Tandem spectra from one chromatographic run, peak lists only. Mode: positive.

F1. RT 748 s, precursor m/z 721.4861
ions = [(721.484, 100), (719.631, 8), (719.468, 66), (718.455, 7), (685.430, 12), (663.396, 7), (661.476, 18), (609.358, 15), (607.335, 16), (580.535, 6), (579.522, 10), (578.523, 27), (577.517, 34), (553.290, 11), (549.331, 10), (526.358, 8), (504.252, 9), (419.266, 8), (348.140, 7), (285.089, 12), (279.151, 10), (277.149, 6), (267.089, 8), (249.071, 6), (247.109, 8), (239.097, 7), (203.074, 7), (195.100, 7)]

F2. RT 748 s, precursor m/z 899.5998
ions = [(899.595, 100), (897.810, 21), (897.586, 94), (895.590, 31), (845.561, 37), (845.507, 21), (843.580, 50), (842.566, 78), (841.560, 32), (817.634, 32), (790.482, 22), (786.514, 22), (726.498, 27), (651.415, 28), (469.324, 41), (421.251, 35), (409.151, 35), (406.191, 42), (375.194, 30), (370.170, 28), (367.145, 25), (349.136, 25), (340.154, 30), (321.133, 38), (303.169, 23), (303.116, 22), (293.176, 28), (213.102, 24)]

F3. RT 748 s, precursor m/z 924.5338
ions = [(924.532, 5), (923.012, 33), (922.537, 13), (922.009, 100), (921.529, 22), (677.965, 6), (645.237, 5), (644.229, 6), (643.230, 10), (642.221, 4), (628.220, 4), (627.219, 13), (626.218, 16), (625.222, 21), (593.195, 6)]

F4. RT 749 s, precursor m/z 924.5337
ions = [(924.524, 6), (923.013, 24), (922.535, 14), (922.009, 100), (921.530, 21), (790.000, 5), (677.973, 4), (645.224, 6), (643.234, 12), (628.234, 4), (627.222, 11), (626.228, 11), (625.221, 26), (593.194, 4), (583.205, 5)]

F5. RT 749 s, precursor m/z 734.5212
ions = [(734.516, 100), (732.582, 5), (732.482, 12), (730.532, 5), (674.492, 9), (623.396, 13), (622.395, 10), (587.434, 5), (569.320, 5), (564.499, 8), (563.504, 7), (521.311, 5), (492.335, 11), (469.324, 9), (464.255, 6), (409.183, 9), (404.251, 6), (380.202, 5), (350.200, 6), (348.171, 8), (331.146, 9), (323.105, 5), (302.138, 6), (259.103, 8), (161.093, 8), (51.905, 8)]

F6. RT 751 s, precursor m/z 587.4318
ions = [(587.428, 100), (360.224, 20), (359.219, 69), (341.209, 8)]

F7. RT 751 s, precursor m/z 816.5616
ions = [(816.558, 100), (814.557, 75), (813.555, 63), (761.515, 13), (759.501, 33), (757.546, 14), (756.529, 13), (753.534, 28), (705.438, 18), (704.438, 14), (702.424, 13), (701.439, 16), (647.378, 17), (537.256, 19), (445.260, 16), (379.184, 14), (324.114, 19), (323.112, 56), (307.105, 15), (305.103, 64), (293.169, 16), (287.096, 19), (283.122, 17), (277.108, 24), (261.117, 12), (259.094, 41), (237.113, 12), (193.126, 13)]

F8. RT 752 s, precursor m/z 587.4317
ions = [(587.428, 100), (361.231, 3), (360.223, 9), (359.219, 45), (341.208, 3)]

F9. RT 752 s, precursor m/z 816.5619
ions = [(816.555, 100), (814.557, 92), (813.559, 27), (760.508, 15), (759.493, 27), (757.540, 12), (756.534, 13), (732.557, 8), (649.388, 9), (644.404, 12), (641.405, 11), (535.240, 11), (532.286, 8), (397.200, 9), (379.178, 22), (333.170, 12), (324.117, 9), (323.114, 63), (307.125, 9), (305.101, 36), (287.094, 16), (278.103, 11), (277.106, 9), (265.108, 10), (259.126, 9), (259.096, 28), (233.110, 9), (231.104, 9)]

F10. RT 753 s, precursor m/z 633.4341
ions = [(633.430, 100), (631.538, 5), (631.442, 23), (574.451, 7), (523.326, 12), (522.325, 6), (521.306, 17), (409.178, 12), (329.170, 7)]

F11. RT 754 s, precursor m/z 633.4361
ions = [(633.432, 100), (631.442, 11), (523.318, 8), (522.306, 12), (521.306, 26), (403.251, 5), (393.183, 5), (317.150, 7), (311.289, 5), (267.164, 7), (224.137, 9), (207.097, 10)]

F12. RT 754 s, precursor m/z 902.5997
ions = [(902.598, 100), (900.585, 28), (899.606, 14), (898.619, 7), (898.564, 7), (846.575, 10), (842.569, 24), (841.566, 7), (839.586, 6), (731.282, 6), (730.457, 10), (564.223, 14), (407.186, 6), (406.186, 11), (390.191, 7), (388.177, 13), (387.164, 7), (370.180, 8), (362.168, 6), (349.124, 23), (342.169, 9), (341.115, 7), (331.119, 10), (321.148, 6), (312.834, 7), (296.109, 7), (285.112, 7), (163.111, 7)]

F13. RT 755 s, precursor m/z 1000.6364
ions = [(1000.633, 100), (998.683, 4), (997.654, 6), (996.638, 6), (942.636, 9), (941.612, 7), (940.610, 9), (939.623, 4), (937.632, 3), (880.585, 4), (830.529, 7), (702.486, 3), (519.268, 6), (518.267, 5), (490.347, 5), (462.211, 7), (445.223, 5), (444.198, 14), (426.190, 4), (416.211, 4), (405.214, 4), (404.194, 6), (399.190, 4), (398.195, 12), (380.183, 4), (358.196, 4), (312.158, 6), (261.085, 5)]

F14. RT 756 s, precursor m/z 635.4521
ions = [(635.447, 100), (633.432, 55), (632.434, 4), (579.390, 5), (577.365, 4), (540.791, 3), (525.322, 3), (524.319, 8), (523.322, 15), (522.314, 8), (521.307, 8), (411.203, 3), (409.187, 3), (279.088, 2), (211.103, 2), (148.135, 2)]

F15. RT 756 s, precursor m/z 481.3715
ions = [(481.368, 100), (479.264, 6), (479.206, 5), (478.323, 4), (254.251, 4), (167.996, 6)]

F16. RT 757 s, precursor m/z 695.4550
ions = [(695.452, 100), (693.611, 5), (693.542, 6), (693.466, 10), (692.507, 9), (692.462, 6), (648.441, 6), (636.453, 5), (635.451, 6), (523.296, 4), (487.266, 7), (486.258, 21), (485.254, 53), (484.264, 4), (467.246, 11), (397.191, 6), (392.270, 5), (377.211, 6), (361.218, 6), (322.133, 5), (297.144, 3), (279.131, 11), (205.167, 5), (136.145, 6)]

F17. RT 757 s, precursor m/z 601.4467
ions = [(601.442, 100), (599.473, 11), (434.265, 9), (374.231, 6), (373.233, 8), (345.238, 6), (330.175, 5), (304.154, 6), (175.106, 7), (163.114, 8), (146.117, 20), (133.102, 6)]

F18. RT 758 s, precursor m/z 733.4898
ions = [(733.487, 100), (731.528, 3), (730.522, 8), (677.419, 3), (675.469, 2), (674.462, 5), (673.460, 9), (622.376, 3), (621.357, 8), (617.401, 2), (563.342, 2), (562.341, 3), (561.339, 7), (509.232, 3), (449.214, 2), (353.161, 3), (297.097, 7), (280.088, 3), (279.087, 16), (261.078, 3), (251.092, 2), (249.109, 2), (236.098, 2), (235.096, 5), (233.079, 3), (217.086, 2), (207.101, 6), (189.092, 3)]

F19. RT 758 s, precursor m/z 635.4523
ions = [(635.450, 100), (633.435, 48), (632.330, 3), (579.388, 3), (554.392, 3), (553.389, 6), (546.547, 3), (525.344, 5), (524.322, 4), (523.324, 12), (522.318, 5), (521.307, 9), (467.252, 2), (465.239, 3), (449.249, 3), (420.142, 3), (411.198, 9), (409.187, 2), (391.209, 3), (361.235, 3), (353.235, 5), (325.281, 3), (313.175, 6), (256.096, 3), (145.056, 3), (108.083, 4)]

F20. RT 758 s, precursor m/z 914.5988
ions = [(914.596, 100), (912.631, 6), (911.620, 4), (911.566, 4), (857.656, 5), (856.595, 4), (855.581, 13), (854.580, 14), (806.487, 5), (795.576, 4), (742.452, 6), (625.211, 6), (446.245, 4), (419.186, 6), (418.185, 18), (400.254, 6), (400.177, 9), (388.242, 5), (382.159, 4), (373.175, 4), (372.179, 6), (361.188, 5), (354.169, 8), (336.159, 6), (333.188, 4), (327.169, 5), (326.176, 5), (293.170, 4)]

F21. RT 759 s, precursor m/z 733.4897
ions = [(733.485, 100), (731.522, 5), (730.517, 6), (674.466, 7), (673.463, 19), (622.374, 3), (621.362, 8), (619.403, 3), (618.392, 3), (562.339, 4), (561.338, 7), (547.279, 3), (506.299, 3), (505.280, 5), (449.207, 4), (354.163, 4), (298.104, 2), (297.099, 7), (280.088, 5), (279.087, 27), (261.074, 4), (251.091, 5), (243.066, 3), (235.095, 6), (233.081, 5), (207.102, 6), (190.097, 3), (187.074, 2)]

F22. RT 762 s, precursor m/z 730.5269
ions = [(730.521, 86), (728.505, 24), (728.007, 11), (674.467, 22), (673.465, 62), (621.358, 25), (619.400, 15), (618.402, 18), (617.399, 14), (562.341, 10), (561.340, 36), (539.355, 9), (505.271, 12), (449.210, 18), (353.156, 16), (297.097, 29), (280.091, 14), (279.087, 100), (261.075, 29), (251.091, 19), (243.064, 9), (239.091, 10), (235.097, 21), (233.080, 26), (217.084, 14), (207.102, 19), (187.076, 12), (161.096, 9)]

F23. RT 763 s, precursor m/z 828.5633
ions = [(828.557, 100), (824.590, 4), (772.547, 6), (771.557, 9), (770.556, 16), (769.537, 13), (768.535, 18), (718.453, 5), (713.495, 4), (658.427, 11), (657.409, 4), (656.412, 9), (389.194, 5), (375.159, 9), (374.156, 18), (364.175, 4), (356.152, 7), (346.170, 4), (334.164, 24), (332.150, 5), (328.156, 4), (321.097, 4), (302.178, 8), (295.117, 4), (289.164, 4), (288.156, 4), (282.150, 4), (260.164, 7)]

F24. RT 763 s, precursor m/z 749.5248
ions = [(749.514, 100), (747.512, 15), (746.531, 5), (745.554, 5), (745.490, 5), (709.377, 8), (641.477, 6), (636.398, 7), (575.340, 5), (553.394, 5), (497.306, 6), (496.300, 11), (495.291, 43), (426.188, 7), (401.269, 14), (388.260, 6), (356.151, 5), (341.213, 6), (340.219, 6), (311.255, 11), (300.204, 6), (291.072, 7), (251.087, 7), (249.127, 5), (242.167, 6), (228.096, 7), (159.123, 7), (125.092, 7)]

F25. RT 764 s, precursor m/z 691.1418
ions = [(691.135, 100), (689.496, 60), (689.356, 6), (688.480, 15), (687.465, 16), (647.472, 8), (577.355, 17), (553.398, 7), (477.750, 9), (375.070, 6), (374.089, 7), (373.100, 6), (357.070, 9), (355.068, 6), (343.022, 7), (301.055, 8), (299.063, 14), (225.059, 7), (224.064, 5), (223.070, 8), (133.085, 9)]

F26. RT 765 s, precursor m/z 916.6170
ions = [(916.611, 100), (914.595, 45), (912.639, 9), (857.597, 8), (856.591, 13), (855.589, 4), (854.566, 9), (804.467, 5), (789.997, 4), (749.513, 6), (744.469, 7), (682.435, 4), (644.233, 5), (643.231, 8), (626.228, 5), (625.222, 25), (593.203, 7), (583.226, 5), (378.189, 10), (361.185, 5), (360.180, 10), (358.156, 4), (356.185, 5), (354.164, 4), (332.183, 6), (326.170, 4), (321.136, 7), (268.177, 4)]

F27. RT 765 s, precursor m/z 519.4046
ions = [(519.400, 100), (517.369, 13), (516.358, 4), (477.350, 4), (281.299, 4), (238.140, 2), (237.147, 4), (179.138, 4)]

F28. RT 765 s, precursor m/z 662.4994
ions = [(662.495, 100), (660.454, 7), (660.398, 4), (659.474, 7), (552.382, 8), (551.375, 13), (550.373, 18), (495.259, 4), (449.300, 4), (449.269, 3), (439.254, 6), (439.208, 3), (438.246, 11), (422.312, 4), (421.311, 6), (421.278, 5), (420.314, 18), (337.168, 11), (336.177, 5), (329.260, 5), (312.142, 4), (308.185, 6), (277.178, 4), (246.126, 4), (244.300, 4), (225.033, 4), (181.081, 5), (177.086, 4)]

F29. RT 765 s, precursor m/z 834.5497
ions = [(834.541, 66), (832.577, 42), (831.575, 100), (830.569, 88), (774.521, 10), (773.518, 11), (772.536, 8), (771.557, 9), (721.423, 12), (601.384, 15), (546.302, 10), (407.246, 8), (353.191, 6), (335.168, 10), (334.163, 20), (316.158, 6), (314.165, 7), (296.122, 15), (295.118, 42), (279.117, 9), (278.113, 12), (277.108, 29), (259.100, 17), (249.110, 25), (233.113, 6), (231.103, 15), (203.124, 7), (203.101, 6)]

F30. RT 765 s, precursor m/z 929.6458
ions = [(929.640, 100), (926.660, 9), (926.537, 6), (925.594, 6), (872.573, 6), (871.608, 6), (870.635, 23), (869.618, 36), (828.539, 8), (817.515, 8), (757.492, 7), (687.478, 7), (591.434, 7), (563.366, 8), (477.334, 6), (462.297, 7), (451.238, 6), (433.306, 8), (395.130, 10), (364.196, 7), (363.214, 13), (350.174, 12), (349.189, 9), (349.039, 7), (321.178, 5), (287.170, 7), (255.238, 7), (172.065, 8)]

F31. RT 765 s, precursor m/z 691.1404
ions = [(691.133, 15), (689.636, 6), (689.496, 100), (689.318, 7), (688.495, 13), (687.479, 16), (677.562, 6), (643.859, 8), (578.391, 8), (577.367, 10), (551.506, 5), (465.233, 11), (435.282, 5), (413.274, 6), (372.113, 7), (356.065, 6), (223.065, 10), (151.074, 9)]

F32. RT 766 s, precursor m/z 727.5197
ions = [(725.582, 11), (725.482, 16), (725.027, 17), (724.494, 14), (685.431, 11), (651.482, 25), (648.515, 16), (619.468, 15), (619.386, 18), (618.407, 16), (569.390, 15), (539.348, 14), (515.367, 12), (477.313, 61), (418.292, 18), (417.295, 37), (392.284, 18), (391.281, 35), (353.164, 10), (336.149, 14), (297.095, 49), (294.133, 100), (282.090, 13), (279.087, 43), (251.085, 10), (248.127, 11), (223.096, 13), (179.113, 11)]

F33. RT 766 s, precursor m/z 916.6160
ions = [(916.609, 100), (914.591, 48), (913.630, 7), (860.579, 5), (857.590, 7), (856.587, 15), (855.584, 7), (854.568, 8), (796.570, 7), (789.997, 7), (744.460, 7), (685.467, 5), (643.232, 16), (626.219, 6), (625.220, 40), (593.193, 5), (583.211, 8), (565.205, 5), (418.180, 5), (400.178, 7), (379.196, 5), (378.187, 18), (372.186, 5), (360.182, 9), (321.135, 8), (315.175, 6), (303.120, 7), (286.183, 5)]

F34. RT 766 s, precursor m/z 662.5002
ions = [(662.497, 100), (660.576, 11), (660.453, 10), (660.268, 6), (659.471, 13), (576.455, 11), (563.507, 5), (550.373, 21), (530.376, 8), (449.281, 6), (448.301, 10), (438.247, 18), (421.292, 14), (420.309, 11), (354.187, 9), (338.174, 5), (336.179, 8), (327.126, 5), (308.186, 8), (168.990, 8)]

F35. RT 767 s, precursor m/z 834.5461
ions = [(834.537, 32), (832.582, 52), (831.578, 100), (830.571, 54), (774.521, 7), (772.560, 6), (771.561, 9), (770.557, 7), (711.540, 9), (662.399, 5), (659.433, 11), (351.114, 6), (334.167, 5), (313.131, 7), (307.173, 6), (306.171, 9), (296.115, 8), (295.116, 24), (288.164, 11), (279.123, 8), (277.111, 13), (270.144, 8), (261.122, 7), (260.162, 5), (259.095, 6), (251.124, 7), (249.110, 10), (231.099, 6)]

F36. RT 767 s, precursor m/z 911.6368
ions = [(911.632, 100), (908.676, 19), (856.594, 36), (855.570, 15), (854.559, 22), (847.624, 14), (833.611, 18), (804.489, 14), (747.495, 17), (572.389, 28), (492.253, 17), (477.318, 16), (415.218, 18), (394.187, 14), (378.191, 42), (376.180, 13), (360.182, 16), (358.171, 30), (355.167, 19), (354.172, 34), (342.167, 19), (341.220, 14), (332.184, 19), (322.225, 14), (314.174, 27), (295.178, 14), (286.143, 14), (208.138, 23)]

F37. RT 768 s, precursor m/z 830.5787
ions = [(830.574, 100), (828.558, 61), (771.555, 10), (770.554, 12), (769.543, 5), (768.540, 14), (721.402, 5), (718.443, 4), (716.428, 8), (710.531, 6), (659.439, 6), (658.427, 8), (598.411, 5), (352.176, 5), (335.167, 5), (334.166, 18), (332.155, 8), (317.152, 4), (307.180, 4), (306.169, 8), (295.118, 19), (288.158, 7), (286.144, 5), (277.108, 13), (260.169, 7), (232.137, 4), (231.102, 7), (215.108, 5)]

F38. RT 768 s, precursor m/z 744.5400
ions = [(744.537, 100), (742.523, 54), (687.488, 4), (685.518, 5), (633.403, 8), (632.415, 29), (631.406, 14), (630.389, 12), (575.359, 9), (572.393, 5), (520.297, 7), (518.269, 10), (462.209, 4), (381.222, 5), (373.270, 6), (348.137, 6), (331.255, 6), (308.149, 10), (301.185, 6), (269.099, 8), (262.135, 9), (252.092, 4), (251.093, 16), (234.084, 4), (229.119, 6), (205.086, 4), (122.097, 5), (118.123, 8)]

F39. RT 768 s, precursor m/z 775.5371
ions = [(775.529, 100), (773.545, 5), (771.581, 6), (715.507, 5), (665.397, 9), (664.395, 6), (663.403, 21), (648.447, 9), (551.270, 5), (533.265, 8), (439.166, 5), (394.177, 8), (373.132, 7), (246.153, 7), (202.097, 8), (147.123, 7), (146.117, 16)]

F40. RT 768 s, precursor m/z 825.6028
ions = [(823.552, 29), (773.488, 29), (771.554, 35), (770.549, 100), (769.544, 38), (768.535, 76), (716.439, 27), (710.528, 53), (658.423, 74), (656.415, 40), (575.358, 26), (486.358, 44), (477.317, 39), (464.307, 31), (392.172, 29), (374.161, 60), (352.180, 34), (350.154, 35), (334.165, 72), (332.153, 56), (316.157, 30), (307.169, 35), (306.173, 28), (290.180, 45), (288.162, 77), (286.145, 26), (273.150, 26), (270.149, 65)]

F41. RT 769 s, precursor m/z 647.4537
ions = [(647.450, 100), (645.484, 2), (591.384, 2), (538.341, 1), (537.338, 6), (536.328, 9), (535.326, 22), (479.256, 2), (461.249, 2), (425.215, 1), (424.204, 2), (423.200, 6), (405.191, 1), (349.126, 1), (213.076, 3), (167.069, 1), (139.074, 1)]

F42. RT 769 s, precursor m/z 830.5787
ions = [(830.574, 100), (828.558, 32), (827.579, 3), (772.553, 3), (771.556, 9), (770.552, 18), (768.537, 4), (718.446, 4), (711.543, 3), (710.530, 4), (658.426, 7), (657.412, 3), (656.411, 3), (598.408, 3), (580.408, 3), (546.312, 3), (352.173, 7), (335.170, 4), (334.165, 15), (316.154, 5), (306.171, 3), (295.118, 8), (288.161, 4), (277.106, 4), (270.149, 4), (260.164, 4), (259.095, 3), (242.153, 3)]

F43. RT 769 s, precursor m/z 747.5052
ions = [(747.502, 100), (745.541, 31), (745.449, 3), (744.536, 46), (743.519, 6), (711.378, 3), (688.490, 8), (687.477, 10), (666.524, 3), (635.375, 7), (633.411, 4), (632.409, 8), (576.363, 4), (575.356, 13), (352.172, 4), (308.148, 5), (270.104, 4), (269.103, 14), (262.137, 3), (252.093, 5), (251.092, 54), (233.081, 9), (224.098, 3), (223.096, 4), (206.090, 7), (205.086, 20), (161.098, 6), (118.124, 4)]

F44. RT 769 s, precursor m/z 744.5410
ions = [(744.537, 100), (742.523, 87), (688.498, 7), (687.474, 15), (684.510, 7), (635.382, 10), (633.414, 8), (632.414, 15), (631.405, 8), (630.397, 17), (576.353, 6), (575.353, 19), (520.283, 14), (518.293, 8), (516.331, 6), (463.225, 7), (460.274, 8), (442.274, 7), (381.229, 7), (270.105, 8), (269.100, 19), (252.093, 13), (251.092, 74), (234.149, 6), (233.084, 12), (223.098, 7), (205.088, 25), (118.123, 5)]

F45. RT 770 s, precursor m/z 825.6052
ions = [(825.600, 48), (823.536, 30), (771.550, 23), (770.555, 68), (769.541, 24), (768.537, 48), (718.450, 35), (711.540, 35), (710.529, 19), (658.420, 30), (656.408, 25), (598.410, 17), (575.348, 22), (464.309, 25), (374.160, 19), (356.153, 22), (352.174, 31), (350.158, 23), (334.164, 100), (332.149, 25), (316.157, 28), (306.172, 72), (302.168, 17), (300.161, 20), (277.107, 20), (270.150, 19), (243.141, 23), (242.153, 32)]

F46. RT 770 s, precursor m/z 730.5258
ions = [(730.523, 100), (728.508, 15), (728.001, 23), (727.501, 18), (673.464, 10), (558.372, 7), (555.548, 9), (554.551, 26), (537.547, 7), (536.542, 15), (477.317, 25), (418.294, 9), (417.299, 9), (392.280, 9), (391.282, 26), (382.233, 11), (316.322, 7), (312.148, 8), (305.168, 10), (298.311, 11), (295.137, 9), (294.136, 46), (279.082, 13), (277.152, 8), (256.262, 9), (251.092, 8), (239.096, 7), (182.113, 7)]

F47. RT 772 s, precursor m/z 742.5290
ions = [(742.522, 100), (687.479, 19), (685.522, 6), (684.517, 23), (635.377, 12), (632.409, 7), (631.398, 8), (630.396, 21), (627.454, 5), (575.352, 22), (572.391, 14), (553.373, 6), (518.277, 9), (463.233, 13), (403.209, 7), (381.229, 10), (308.149, 15), (269.102, 27), (252.098, 4), (251.092, 74), (244.135, 7), (234.146, 6), (233.082, 22), (223.095, 9), (207.101, 5), (205.086, 21), (189.094, 5), (187.079, 5)]

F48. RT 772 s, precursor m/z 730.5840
ions = [(730.580, 57), (728.517, 21), (727.999, 19), (727.518, 20), (727.403, 13), (712.586, 13), (556.559, 12), (555.555, 84), (554.551, 100), (543.368, 11), (538.558, 19), (537.544, 50), (536.541, 82), (477.315, 13), (391.287, 12), (349.232, 18), (321.203, 15), (300.316, 13), (298.309, 65), (294.135, 22), (293.170, 29), (280.296, 26), (256.264, 14), (251.091, 15), (250.144, 21), (222.158, 11), (205.091, 18), (111.114, 15)]

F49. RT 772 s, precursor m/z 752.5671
ions = [(752.568, 54), (750.512, 29), (749.510, 87), (748.508, 100), (747.495, 8), (689.492, 12), (688.487, 11), (637.384, 7), (636.371, 9), (578.539, 6), (577.531, 18), (576.534, 19), (576.360, 6), (516.342, 7), (325.092, 10), (271.105, 5), (270.104, 11), (269.103, 9), (253.101, 10), (252.093, 19), (251.090, 26), (235.098, 8), (234.084, 8), (233.080, 9), (205.088, 10), (189.090, 5), (187.073, 6), (147.084, 6)]

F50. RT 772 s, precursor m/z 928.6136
ions = [(928.613, 100), (926.656, 5), (926.522, 6), (925.633, 9), (925.527, 14), (924.526, 13), (870.601, 7), (869.606, 19), (868.587, 13), (817.473, 5), (816.496, 6), (808.574, 5), (756.469, 9), (585.216, 6), (408.201, 6), (391.189, 6), (390.191, 14), (373.186, 5), (372.182, 17), (355.178, 5), (354.170, 6), (344.185, 14), (327.181, 5), (326.175, 9), (308.178, 5), (280.170, 5), (271.142, 5), (122.100, 5)]

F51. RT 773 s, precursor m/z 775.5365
ions = [(775.534, 100), (773.398, 2), (772.581, 3), (771.544, 3), (768.717, 2), (701.454, 3), (665.418, 2), (664.411, 12), (663.404, 13), (646.456, 4), (646.396, 3), (645.393, 3), (625.413, 2), (624.409, 2), (618.547, 2), (552.288, 2), (551.285, 5), (551.197, 2), (533.268, 4), (495.220, 2), (482.247, 2), (421.136, 3), (403.275, 3), (391.289, 3), (294.112, 2), (221.005, 2), (217.111, 2), (117.094, 2)]

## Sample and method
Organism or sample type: Cyanobacteria
Acquired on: maXis
Preparation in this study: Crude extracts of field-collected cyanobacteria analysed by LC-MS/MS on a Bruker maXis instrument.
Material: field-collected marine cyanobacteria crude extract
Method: maXis LC-MS/MS
Project: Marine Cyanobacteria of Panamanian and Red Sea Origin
